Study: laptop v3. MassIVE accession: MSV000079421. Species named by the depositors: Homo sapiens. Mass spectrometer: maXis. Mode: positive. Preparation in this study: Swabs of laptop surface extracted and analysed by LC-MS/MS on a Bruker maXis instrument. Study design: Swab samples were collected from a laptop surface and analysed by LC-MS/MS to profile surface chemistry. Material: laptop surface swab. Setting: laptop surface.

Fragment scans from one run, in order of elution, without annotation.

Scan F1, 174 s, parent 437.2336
[437.2357 100] | [435.2169 13] | [411.1744 7] | [370.1396 7] | [269.1023 8] | [267.0576 7] | [251.1230 9] | [249.1189 8] | [249.1047 8] | [247.0645 8] | [224.0353 9] | [207.0931 11] | [191.0396 7] | [181.0499 8] | [166.0539 7] | [165.0563 8] | [154.0607 8] | [151.0764 9] | [151.0369 11] | [140.0517 11] | [124.0518 7] | [119.0490 8]

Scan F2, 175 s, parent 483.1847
[483.1830 100] | [481.2607 57] | [474.3004 17] | [376.2052 17] | [335.1892 15] | [304.1353 15] | [299.0726 15] | [297.1748 15] | [283.1514 32] | [281.1335 15] | [265.0884 19] | [249.1112 17] | [222.0811 16] | [215.0287 16] | [211.1055 16] | [209.0829 22] | [206.1270 16] | [198.0818 15] | [181.0506 15] | [169.0708 18] | [133.0647 16] | [117.9709 15]

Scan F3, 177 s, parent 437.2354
[437.2359 100] | [377.1467 5] | [283.1534 5] | [267.0412 6] | [262.1375 6] | [260.1195 5] | [253.1432 7] | [237.1176 5] | [225.1095 8] | [209.0751 5] | [201.0622 5] | [187.0287 6] | [181.0471 7] | [180.0915 6] | [179.0830 8] | [179.0647 5] | [162.0551 6] | [150.0150 5] | [143.0777 6] | [135.0862 5] | [125.0603 5] | [70.9663 5]

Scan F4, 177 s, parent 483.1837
[483.1841 100] | [481.2659 90] | [371.0850 11] | [283.1499 15] | [271.1219 13] | [268.1570 12] | [267.1642 16] | [266.0834 14] | [259.0899 12] | [249.1309 12] | [239.1183 22] | [223.0956 28] | [205.0520 12] | [204.1077 11] | [190.0760 12] | [184.0788 17] | [166.0811 12] | [161.0567 13] | [153.0651 17] | [150.9322 11] | [137.0579 47] | [126.1133 12]

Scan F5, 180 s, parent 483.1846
[483.1830 27] | [481.2608 100] | [285.1031 4] | [283.1598 8] | [271.0990 4] | [267.1539 11] | [265.0858 7] | [253.1413 4] | [239.0676 4] | [237.1168 5] | [237.0885 4] | [225.0921 4] | [215.0900 4] | [206.0685 5] | [194.0727 6] | [175.0727 4] | [167.0816 5] | [165.0711 4] | [159.0803 4] | [153.0858 4] | [137.0599 13] | [122.0366 5]

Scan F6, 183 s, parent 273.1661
[273.1650 100] | [271.1155 44] | [256.1875 19] | [222.9469 14] | [215.1289 28] | [199.1072 16] | [197.0669 16] | [193.0611 16] | [189.1202 12] | [187.0965 15] | [168.1475 15] | [151.0396 14] | [149.0956 18] | [147.0796 13] | [142.8612 14] | [139.1024 14] | [139.0485 14] | [121.0599 13] | [103.0755 13] | [99.0377 14] | [97.0666 15] | [84.9144 15]

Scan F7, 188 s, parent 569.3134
[569.3146 100] | [372.1483 3] | [325.1967 7] | [325.1345 4] | [323.1411 4] | [321.1513 3] | [307.1432 5] | [299.1444 3] | [267.1536 4] | [253.1347 3] | [251.1248 3] | [211.0964 5] | [205.0473 4] | [197.1507 3] | [187.0612 3] | [183.0864 3] | [181.0461 3] | [167.0366 3] | [162.0272 3] | [151.0368 4] | [145.1042 3] | [137.0633 3]

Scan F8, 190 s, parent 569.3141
[569.3126 100] | [325.1986 8] | [325.1716 8] | [313.1339 10] | [309.1772 8] | [309.1448 10] | [308.1605 9] | [307.1534 24] | [297.1616 9] | [281.1328 7] | [267.1533 8] | [265.1382 9] | [239.0701 9] | [219.1111 7] | [211.0964 9] | [197.0922 7] | [193.0834 9] | [181.0481 13] | [169.0835 7] | [167.0672 15] | [105.0738 7] | [62.9556 7]

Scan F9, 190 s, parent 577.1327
[577.1382 9] | [575.2074 22] | [417.1570 8] | [401.1577 6] | [337.0985 9] | [335.1533 8] | [315.1429 6] | [307.1489 10] | [307.0724 6] | [299.0633 8] | [289.0655 7] | [288.0579 15] | [287.0998 10] | [287.0543 100] | [261.0567 7] | [251.1264 6] | [245.0395 7] | [233.0820 16] | [231.0747 7] | [181.0482 11] | [173.0556 6] | [167.0680 22]

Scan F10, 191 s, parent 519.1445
[519.1464 100] | [369.1184 16] | [328.0587 16] | [305.1623 21] | [291.1173 17] | [284.1591 17] | [277.1496 30] | [265.1494 24] | [265.0333 20] | [241.0716 16] | [226.0247 19] | [219.0945 20] | [211.9631 16] | [198.1207 19] | [181.0491 47] | [180.1047 16] | [174.0950 16] | [174.0609 16] | [161.0626 18] | [157.0540 18] | [153.0921 18] | [123.0393 16]

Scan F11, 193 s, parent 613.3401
[613.3390 100] | [596.3452 9] | [369.2238 19] | [368.2038 9] | [367.2088 7] | [355.2026 8] | [355.1717 7] | [353.1890 9] | [351.1733 14] | [335.1816 7] | [305.0594 7] | [304.0798 7] | [304.0535 12] | [303.0504 35] | [278.1367 6] | [267.1595 12] | [235.0947 7] | [212.0790 9] | [181.0521 9] | [151.0714 11] | [146.0952 6] | [109.0509 6]

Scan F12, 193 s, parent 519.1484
[519.1434 100] | [417.1959 13] | [414.2280 14] | [336.0268 13] | [319.1979 13] | [292.1184 12] | [268.1537 17] | [267.1578 25] | [265.1370 14] | [260.1643 12] | [251.1254 12] | [251.0624 13] | [209.0118 12] | [188.8114 12] | [182.0528 23] | [181.0521 26] | [162.0424 14] | [151.0430 28] | [148.0316 13] | [145.0722 13] | [137.0622 12] | [103.0513 13]

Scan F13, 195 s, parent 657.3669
[657.3660 100] | [593.3530 6] | [411.2005 7] | [381.1272 5] | [351.2094 5] | [348.1046 6] | [325.1967 5] | [285.1256 6] | [281.1505 5] | [267.1556 9] | [263.0818 8] | [251.1540 6] | [211.1454 7] | [191.0753 6] | [182.0518 7] | [181.0495 20] | [162.0729 6] | [155.0719 5] | [151.0377 17] | [137.0576 6] | [125.0571 5] | [86.0415 5]

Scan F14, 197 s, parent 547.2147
[547.2127 100] | [545.1868 5] | [391.7243 4] | [363.6605 4] | [342.8745 4] | [325.1122 7] | [305.1303 10] | [284.1158 5] | [282.0949 4] | [271.1034 4] | [267.1558 23] | [256.1579 4] | [255.0706 5] | [249.0788 5] | [236.0838 5] | [197.0905 7] | [170.0521 4] | [166.1000 5] | [165.0535 6] | [153.0528 4] | [123.0416 4] | [121.1016 7]

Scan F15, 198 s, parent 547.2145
[547.2132 100] | [415.1189 5] | [307.1483 7] | [305.7950 4] | [267.1541 27] | [252.1106 4] | [234.0836 5] | [205.0462 9] | [198.0620 4] | [193.1340 4] | [192.0595 4] | [185.1163 5] | [181.0518 5] | [169.0750 4] | [165.0490 7] | [165.0023 5] | [154.0680 5] | [152.1134 4] | [152.0825 5] | [149.0593 7] | [119.0532 5] | [110.9865 5]

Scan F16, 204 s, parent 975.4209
[607.2277 6] | [605.2100 7] | [604.2090 24] | [603.2062 55] | [578.2312 6] | [441.1487 5] | [440.1543 7] | [411.1594 7] | [407.1199 6] | [396.2079 14] | [395.2041 100] | [393.1765 7] | [371.1312 5] | [288.3583 5] | [286.1642 5] | [271.0958 5] | [270.1308 5] | [217.0814 7] | [205.1221 5] | [177.0961 7] | [175.1474 6] | [131.0872 7]

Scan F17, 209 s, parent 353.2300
[353.2303 100] | [351.2137 34] | [351.1754 81] | [336.2323 20] | [335.2133 55] | [284.1793 15] | [268.0103 13] | [265.0269 12] | [257.1549 13] | [252.1222 13] | [244.0883 12] | [237.1102 19] | [223.1297 15] | [221.1188 14] | [211.1071 13] | [210.0625 13] | [175.0831 13] | [173.0995 15] | [166.9853 14] | [147.1185 15] | [135.0839 12] | [101.0386 12]

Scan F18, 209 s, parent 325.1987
[325.2005 100] | [323.1797 9] | [280.0178 9] | [268.0168 10] | [248.0906 14] | [223.1014 9] | [213.0589 10] | [201.0537 8] | [193.0821 9] | [191.9723 9] | [181.0496 35] | [176.0791 8] | [175.1146 9] | [175.0567 8] | [173.1152 8] | [164.1145 8] | [159.0817 8] | [141.0628 14] | [140.0563 9] | [139.0016 8] | [117.0600 9] | [75.8867 9]

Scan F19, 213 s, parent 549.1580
[549.1533 100] | [534.1605 8] | [519.0942 7] | [409.1565 7] | [367.2047 11] | [365.1277 12] | [365.0917 7] | [363.1803 8] | [309.1702 9] | [293.1323 8] | [289.0690 7] | [281.1358 7] | [251.1273 7] | [250.1088 12] | [213.1432 7] | [207.0959 7] | [206.0496 7] | [181.0524 7] | [176.0528 7] | [175.1042 8] | [167.0702 6] | [137.0579 9]

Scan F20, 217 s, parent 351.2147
[351.2111 100] | [349.1634 14] | [333.2010 27] | [331.1854 16] | [308.0909 11] | [271.1742 13] | [263.1753 13] | [251.1258 19] | [250.1402 11] | [247.0865 12] | [240.1649 14] | [235.0947 39] | [229.1296 11] | [225.1736 12] | [223.1490 12] | [221.1130 11] | [204.0736 13] | [174.0637 12] | [167.0650 19] | [140.0375 11] | [115.0517 10] | [86.8902 11]

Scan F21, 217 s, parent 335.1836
[335.1824 100] | [319.1967 11] | [276.1315 13] | [273.0998 10] | [251.1161 11] | [224.0828 12] | [221.0745 13] | [205.0833 11] | [200.1047 10] | [200.0512 10] | [199.0551 12] | [189.0903 12] | [186.0997 10] | [184.0950 12] | [173.0891 11] | [172.0755 11] | [167.0911 14] | [159.1219 10] | [156.0515 12] | [146.0592 10] | [137.0572 17] | [108.0193 12]

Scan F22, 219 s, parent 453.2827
[453.2808 100] | [451.2659 45] | [435.2263 21] | [390.0296 9] | [336.2273 11] | [335.2180 9] | [309.1773 10] | [281.1370 10] | [279.1666 10] | [253.0255 9] | [223.9964 9] | [201.1242 9] | [193.9639 9] | [184.0707 9] | [180.0434 9] | [161.0996 10] | [153.0847 11] | [150.0588 10] | [148.0849 10] | [123.0408 9] | [108.0812 9] | [107.0818 10]

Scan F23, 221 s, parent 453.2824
[453.2831 100] | [451.3144 9] | [451.2648 39] | [450.2271 7] | [436.2674 10] | [434.2637 8] | [433.2571 10] | [396.2079 7] | [389.1898 7] | [335.1477 13] | [333.1207 7] | [306.1603 8] | [302.0717 8] | [286.1640 7] | [284.1693 8] | [277.1436 10] | [243.0921 10] | [224.0909 7] | [194.8929 9] | [182.1548 7] | [151.0446 9] | [107.0460 7]

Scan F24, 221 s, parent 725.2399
[725.2379 100] | [607.3359 11] | [430.2574 18] | [395.1951 10] | [383.1435 13] | [351.2115 11] | [321.1300 11] | [279.1666 11] | [265.1400 16] | [219.1311 11] | [211.1318 10] | [207.0929 10] | [193.1229 10] | [185.0965 13] | [177.0898 12] | [175.1092 10] | [157.0993 12] | [143.0838 14] | [141.0906 15] | [123.0790 11] | [117.0740 12] | [105.0676 18]

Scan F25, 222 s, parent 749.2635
[435.2792 20] | [339.1948 21] | [289.0827 18] | [277.0806 17] | [219.1028 18] | [212.1021 18] | [211.0971 100] | [207.0786 17] | [203.1012 24] | [193.0859 67] | [181.0499 31] | [165.0896 29] | [153.0932 17] | [151.0437 22] | [150.0651 28] | [149.0960 27] | [137.0572 39] | [135.0800 18] | [133.0625 33] | [131.0863 17] | [125.0625 19] | [105.0684 30]

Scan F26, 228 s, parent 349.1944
[349.1953 100] | [347.1849 26] | [332.2224 17] | [260.1130 16] | [251.1223 16] | [250.0960 16] | [237.0960 16] | [232.1252 18] | [207.0957 19] | [199.1622 19] | [198.0900 16] | [197.0809 18] | [175.0199 16] | [173.0550 19] | [171.0856 19] | [167.1086 35] | [159.1017 16] | [146.0976 16] | [144.8743 19] | [126.8535 16] | [119.0836 18] | [93.0727 18]

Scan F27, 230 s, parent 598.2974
[596.3489 12] | [595.3600 18] | [481.2672 11] | [479.2500 8] | [397.2200 8] | [351.2143 8] | [241.0764 8] | [239.0659 9] | [223.1371 8] | [185.0766 7] | [184.0737 100] | [173.0693 7] | [167.0735 13] | [157.0965 8] | [150.0909 8] | [149.0617 9] | [147.1137 7] | [137.0625 9] | [128.0613 8] | [125.0000 15] | [107.0552 11] | [107.0479 8]

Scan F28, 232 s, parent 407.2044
[405.2784 17] | [405.1863 34] | [293.1306 19] | [257.0418 24] | [252.1287 35] | [251.1254 100] | [249.1468 23] | [233.1205 56] | [232.0133 17] | [218.1454 16] | [193.1285 17] | [190.9928 17] | [178.1168 16] | [173.0996 17] | [166.1666 17] | [163.0659 24] | [155.0644 23] | [147.0834 22] | [114.0981 16] | [111.0809 17] | [105.0746 23] | [79.0316 17]

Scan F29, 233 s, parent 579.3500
[579.3494 100] | [577.3351 42] | [577.1920 10] | [576.3466 15] | [553.1793 13] | [524.3091 12] | [523.3357 11] | [406.2134 10] | [360.7426 10] | [337.0958 12] | [330.1115 10] | [320.1892 15] | [305.1764 13] | [267.1588 15] | [265.1395 13] | [249.1439 12] | [184.0742 26] | [143.0845 10] | [137.0576 13] | [123.0372 10] | [121.0622 14] | [102.0686 10]

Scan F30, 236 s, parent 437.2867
[437.2865 100] | [435.2336 36] | [434.2172 9] | [430.2536 8] | [419.2671 15] | [417.2456 10] | [321.1053 8] | [240.0764 8] | [231.1207 10] | [207.0988 23] | [205.2429 9] | [193.0847 8] | [182.0610 8] | [181.0642 10] | [177.0630 8] | [155.0372 8] | [148.1286 10] | [136.0611 8] | [129.8703 8] | [124.0562 8] | [115.0539 10] | [89.0575 8]

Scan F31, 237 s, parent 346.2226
[312.1844 24] | [305.1656 42] | [286.2411 22] | [240.0784 18] | [239.0965 19] | [237.0531 19] | [230.1751 23] | [230.1382 100] | [221.1039 21] | [210.1892 22] | [200.1242 19] | [188.9862 22] | [178.0397 25] | [174.0733 34] | [165.0558 17] | [161.0692 18] | [158.1225 32] | [149.1100 20] | [121.1058 22] | [116.0727 21] | [102.0550 29] | [97.0646 17]

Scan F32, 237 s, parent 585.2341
[583.3802 100] | [583.2165 19] | [582.3596 25] | [465.2854 30] | [382.2291 28] | [359.1448 35] | [357.1306 30] | [335.1816 28] | [328.1306 29] | [327.1217 35] | [295.0973 21] | [291.1504 24] | [283.0963 22] | [215.1287 21] | [209.0951 19] | [184.0737 94] | [179.0733 21] | [167.1162 18] | [161.0642 19] | [153.0509 20] | [147.1184 29] | [125.0591 22]

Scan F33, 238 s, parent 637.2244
[637.2222 100] | [635.3508 34] | [635.3069 25] | [635.2089 27] | [441.1522 24] | [440.1453 43] | [433.2585 23] | [408.1167 22] | [368.2057 23] | [336.1964 22] | [335.1842 24] | [325.1691 22] | [267.0603 22] | [238.1411 32] | [219.1271 25] | [184.0726 22] | [177.0975 20] | [155.0865 21] | [136.0863 30] | [112.0006 21] | [97.0685 22] | [95.0862 27]

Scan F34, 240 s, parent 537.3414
[537.3402 100] | [535.3067 56] | [491.2563 14] | [466.1565 14] | [455.1538 14] | [432.4832 15] | [419.2027 12] | [379.2093 15] | [335.1794 13] | [285.1172 18] | [275.1639 14] | [269.1638 14] | [260.0551 12] | [250.0519 13] | [241.0499 14] | [228.9789 12] | [197.0389 15] | [192.1187 14] | [175.1145 17] | [160.0839 12] | [156.8049 12] | [107.0479 16]

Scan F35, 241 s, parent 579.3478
[579.3486 100] | [577.3357 60] | [563.3575 19] | [563.3491 15] | [561.3382 18] | [559.3159 25] | [523.3530 16] | [465.2770 26] | [381.2331 20] | [363.2078 26] | [363.1727 15] | [349.2022 21] | [349.1166 16] | [338.6525 15] | [335.1742 15] | [309.0827 16] | [285.1823 19] | [275.0616 16] | [265.1313 17] | [249.1470 17] | [213.0674 15] | [165.1018 14]

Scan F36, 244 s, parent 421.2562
[421.2552 100] | [419.2328 39] | [403.2028 16] | [398.3520 13] | [335.1834 21] | [281.0668 12] | [251.1602 17] | [236.0897 13] | [207.0556 19] | [205.0811 12] | [200.0792 13] | [183.1366 14] | [169.0971 14] | [163.1275 13] | [161.1424 13] | [156.0563 21] | [152.9371 14] | [147.1209 13] | [145.0994 14] | [133.1092 14] | [117.0675 14] | [89.9624 15]

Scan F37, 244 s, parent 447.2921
[447.2924 100] | [445.2657 8] | [439.7006 7] | [335.1813 10] | [333.1704 13] | [309.0758 6] | [253.1019 9] | [251.1774 10] | [251.1571 12] | [225.0093 6] | [193.0538 6] | [192.1568 6] | [191.1061 7] | [191.0695 7] | [184.0787 11] | [181.1202 7] | [151.0707 7] | [135.0746 8] | [127.1000 6] | [101.0585 7] | [96.0486 6] | [79.9659 6]

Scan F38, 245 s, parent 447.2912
[447.2907 100] | [445.2628 19] | [444.8944 10] | [433.2456 18] | [431.2448 12] | [431.2020 13] | [393.2230 12] | [377.1951 13] | [335.1850 37] | [333.1601 12] | [320.8660 10] | [307.1592 11] | [293.1658 17] | [273.1257 11] | [270.0891 10] | [251.1580 17] | [217.0567 10] | [181.1201 10] | [181.0451 12] | [177.0539 10] | [165.0506 10] | [151.0859 10]

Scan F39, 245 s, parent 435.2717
[435.2682 100] | [433.2516 10] | [433.2143 22] | [433.1201 6] | [420.2309 6] | [419.2792 10] | [418.2566 7] | [402.8691 6] | [335.1832 9] | [323.1855 6] | [319.1462 9] | [273.1060 6] | [251.1603 6] | [226.1351 6] | [223.1398 6] | [181.0425 6] | [179.0746 8] | [178.9588 6] | [170.1425 7] | [169.0471 6] | [162.0574 6] | [149.0584 6]

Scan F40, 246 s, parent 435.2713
[435.2692 100] | [433.2585 11] | [419.2755 9] | [418.2542 5] | [418.2258 5] | [417.2632 15] | [336.1904 6] | [335.1808 9] | [321.1634 5] | [269.0951 5] | [267.1642 5] | [255.1654 4] | [231.1202 5] | [191.0721 4] | [188.1095 5] | [181.0489 7] | [172.9632 5] | [161.0579 4] | [159.1173 7] | [158.0973 5] | [115.0601 4] | [107.0890 7]

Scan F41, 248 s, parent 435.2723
[435.2716 100] | [433.2590 7] | [419.2873 7] | [417.3013 5] | [417.2611 12] | [378.2427 5] | [377.2253 9] | [375.2167 5] | [347.1846 8] | [336.1836 5] | [335.1850 8] | [321.1701 7] | [319.1577 5] | [317.1670 8] | [305.1674 6] | [279.1498 5] | [261.9184 5] | [251.1232 9] | [181.0520 8] | [181.0158 5] | [148.0534 8] | [131.0831 8]

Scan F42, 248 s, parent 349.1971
[349.1989 100] | [347.1798 14] | [332.1946 10] | [331.1868 14] | [329.2050 9] | [268.0200 9] | [249.1032 9] | [242.1039 10] | [240.1123 11] | [235.1068 10] | [212.0581 10] | [197.7682 9] | [187.1047 9] | [186.0942 9] | [183.0253 9] | [173.0942 10] | [159.1167 9] | [143.0824 10] | [132.0914 9] | [123.0902 9] | [119.0553 10] | [91.0540 10]

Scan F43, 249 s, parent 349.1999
[349.1986 100] | [286.8909 9] | [264.1600 9] | [251.1243 9] | [223.1697 8] | [216.0211 9] | [183.0549 8] | [182.0716 8] | [174.0505 10] | [171.0518 9] | [163.1276 9] | [162.0854 8] | [161.0970 10] | [152.0286 9] | [149.0904 8] | [147.9833 10] | [145.1042 14] | [144.0975 10] | [141.0205 8] | [137.0695 9] | [131.0842 10] | [117.0740 10]

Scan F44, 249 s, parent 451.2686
[451.2641 100] | [449.2699 41] | [449.2518 21] | [449.2441 30] | [431.2516 24] | [393.2165 20] | [377.1919 25] | [375.2014 24] | [363.2167 21] | [349.1996 29] | [336.1875 16] | [335.1811 30] | [309.1818 16] | [309.1613 21] | [291.1564 16] | [251.1223 31] | [235.0961 19] | [233.1140 25] | [138.0824 19] | [137.0546 15] | [120.1144 14] | [98.9783 16]

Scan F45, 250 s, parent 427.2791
[427.2778 100] | [324.1331 40] | [310.1211 25] | [309.1120 18] | [305.1183 19] | [278.0911 18] | [277.0819 23] | [249.0828 32] | [232.0768 16] | [221.1288 15] | [211.1185 16] | [205.0917 20] | [203.0854 16] | [177.0567 16] | [167.9784 15] | [163.1124 16] | [151.0746 24] | [146.0375 15] | [144.0569 16] | [133.1173 15] | [105.0860 18] | [91.0534 24]

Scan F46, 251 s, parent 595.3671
[593.3285 18] | [537.3063 3] | [479.2606 4] | [381.2215 5] | [379.2029 3] | [338.1935 3] | [335.1909 3] | [323.1230 3] | [318.1649 3] | [311.1815 6] | [310.1820 12] | [309.1784 100] | [267.1586 3] | [265.0701 4] | [225.1497 3] | [212.0790 3] | [184.0715 5] | [179.0655 5] | [178.8101 3] | [175.1408 3] | [169.0861 3] | [167.0713 5]

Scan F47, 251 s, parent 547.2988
[545.3270 2] | [530.2814 2] | [513.7149 1] | [435.2359 2] | [429.2434 2] | [317.1513 2] | [312.1671 2] | [311.1859 4] | [310.1802 16] | [309.1790 100] | [308.1994 2] | [307.1555 2] | [265.1921 2] | [262.1122 3] | [261.1091 21] | [251.1216 2] | [239.1305 2] | [197.9725 2] | [188.0880 1] | [167.0675 2] | [153.0909 2] | [111.0767 2]

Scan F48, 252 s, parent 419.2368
[419.2383 100] | [417.2350 22] | [401.2162 15] | [319.1519 17] | [305.1373 13] | [246.1464 24] | [245.1376 30] | [231.1197 35] | [228.1373 14] | [227.1285 46] | [214.1252 13] | [213.1100 59] | [208.0744 13] | [201.1131 16] | [181.0500 20] | [171.1028 28] | [167.0727 39] | [157.0855 15] | [153.0504 12] | [125.0637 13] | [111.0453 13] | [92.0187 12]

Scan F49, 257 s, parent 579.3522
[579.3490 100] | [577.3292 67] | [563.3649 11] | [507.2819 11] | [489.2782 11] | [466.3015 14] | [464.2631 16] | [463.2630 28] | [439.2668 11] | [408.2196 11] | [393.2210 12] | [381.2244 18] | [379.2082 22] | [363.2162 22] | [337.1943 14] | [335.1807 10] | [213.8084 11] | [209.1228 13] | [181.0571 13] | [179.0933 11] | [136.0493 11] | [107.0521 12]

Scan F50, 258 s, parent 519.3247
[519.3235 100] | [517.2940 28] | [503.3364 19] | [501.3255 16] | [447.3141 12] | [363.2111 14] | [363.1750 16] | [337.1863 11] | [316.3655 12] | [309.1668 12] | [298.1204 11] | [293.1687 12] | [293.0902 11] | [267.1562 13] | [254.1344 12] | [223.1281 11] | [207.0929 15] | [195.1177 15] | [184.0733 12] | [135.0928 11] | [119.0845 11] | [111.0766 14]

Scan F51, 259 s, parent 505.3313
[505.3315 100] | [503.2957 25] | [463.3358 5] | [393.2209 7] | [377.1000 6] | [337.0006 5] | [268.1579 8] | [267.1563 8] | [265.1426 6] | [261.1032 7] | [251.1243 21] | [218.9977 6] | [209.2417 5] | [203.0945 6] | [191.1190 6] | [189.0026 6] | [165.0996 5] | [152.1094 6] | [135.0815 6] | [130.0833 6] | [130.0392 6] | [103.0573 7]

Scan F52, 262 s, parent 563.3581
[563.3565 100] | [561.3372 34] | [560.3386 8] | [560.2867 6] | [549.3680 6] | [547.3572 13] | [546.3439 6] | [544.3290 6] | [449.2874 6] | [448.2841 8] | [392.2009 7] | [381.2260 7] | [363.2307 6] | [363.2012 6] | [347.1724 9] | [337.1956 7] | [333.1628 6] | [321.1666 7] | [296.1636 7] | [251.1321 10] | [179.0683 8] | [109.8875 6]

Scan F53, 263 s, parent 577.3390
[577.3306 100] | [575.3864 14] | [575.3181 38] | [563.2713 13] | [561.3324 25] | [559.3121 12] | [523.3099 13] | [521.3134 17] | [519.3243 15] | [505.3125 14] | [481.2921 13] | [464.2635 17] | [463.2678 35] | [365.2206 13] | [363.2119 25] | [337.1069 16] | [319.1593 16] | [307.1917 12] | [295.1844 17] | [293.1687 17] | [267.1581 13] | [185.1272 15]

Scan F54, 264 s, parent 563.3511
[563.3536 100] | [561.3388 22] | [547.3654 10] | [545.3550 10] | [463.2715 7] | [449.2891 9] | [404.2440 8] | [381.2151 8] | [363.2205 8] | [361.2256 10] | [335.1848 8] | [320.1937 6] | [319.1917 6] | [293.1814 7] | [267.1530 10] | [251.1345 11] | [209.1373 7] | [209.0493 6] | [188.0881 6] | [163.0693 7] | [153.0479 7] | [147.0439 9]

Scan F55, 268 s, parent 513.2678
[511.3272 10] | [511.2492 100] | [451.2598 10] | [441.2184 8] | [409.1003 8] | [389.2606 8] | [339.2242 8] | [333.2116 9] | [267.1141 10] | [264.1602 8] | [263.1432 7] | [251.1268 8] | [248.1065 9] | [191.0835 7] | [184.0746 11] | [182.1630 7] | [181.1338 7] | [143.0879 8] | [142.0758 8] | [119.0837 8] | [93.0728 8] | [70.0612 7]

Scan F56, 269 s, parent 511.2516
[511.2515 100] | [509.3204 26] | [509.2711 25] | [493.2461 13] | [435.2714 21] | [343.2612 12] | [304.1699 13] | [295.1513 15] | [293.1561 14] | [269.1166 20] | [267.1221 26] | [235.0656 13] | [229.0755 14] | [213.0359 13] | [202.1211 14] | [187.1130 19] | [184.0703 18] | [166.0641 14] | [133.0963 12] | [123.0857 23] | [112.0513 12] | [104.1078 12]

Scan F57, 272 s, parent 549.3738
[549.3754 100] | [547.3580 51] | [547.2852 18] | [546.3174 7] | [531.3696 7] | [526.1157 7] | [468.2930 7] | [449.2509 10] | [433.2565 10] | [391.2107 13] | [336.1847 8] | [335.1786 19] | [291.1657 7] | [280.1642 8] | [261.1244 7] | [251.1232 10] | [247.1425 9] | [184.0741 8] | [181.0707 9] | [175.2094 7] | [159.1143 10] | [121.0665 8]

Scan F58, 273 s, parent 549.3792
[549.3728 100] | [547.3574 51] | [547.2877 9] | [535.2870 6] | [433.2354 7] | [417.2430 8] | [401.2190 7] | [375.2473 7] | [365.2263 7] | [365.1484 7] | [336.1832 7] | [335.1806 28] | [323.1490 6] | [321.1997 7] | [277.1625 8] | [267.1062 6] | [251.1246 9] | [193.1202 8] | [184.0810 8] | [171.1091 9] | [165.0841 9] | [99.0437 6]

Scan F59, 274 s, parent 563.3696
[561.3356 100] | [560.3365 22] | [547.3657 14] | [545.3382 20] | [507.3239 13] | [505.3062 11] | [463.2495 17] | [449.2885 12] | [447.3272 17] | [447.2702 25] | [445.2527 18] | [419.2388 10] | [405.2568 16] | [401.2375 11] | [391.2407 11] | [363.2153 28] | [349.2037 12] | [252.1205 15] | [251.1240 40] | [249.1443 12] | [237.1300 13] | [165.0944 10]

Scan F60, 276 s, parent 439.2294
[439.2317 100] | [437.2713 30] | [437.2062 13] | [436.2812 34] | [418.2673 14] | [340.0667 13] | [268.1405 12] | [227.8340 14] | [217.1360 12] | [215.0751 14] | [214.1352 13] | [171.0752 17] | [168.0869 13] | [163.0692 12] | [151.0411 14] | [145.0994 12] | [131.0877 13] | [119.0871 16] | [109.1012 16] | [105.0679 12] | [94.0652 15] | [72.9431 12]
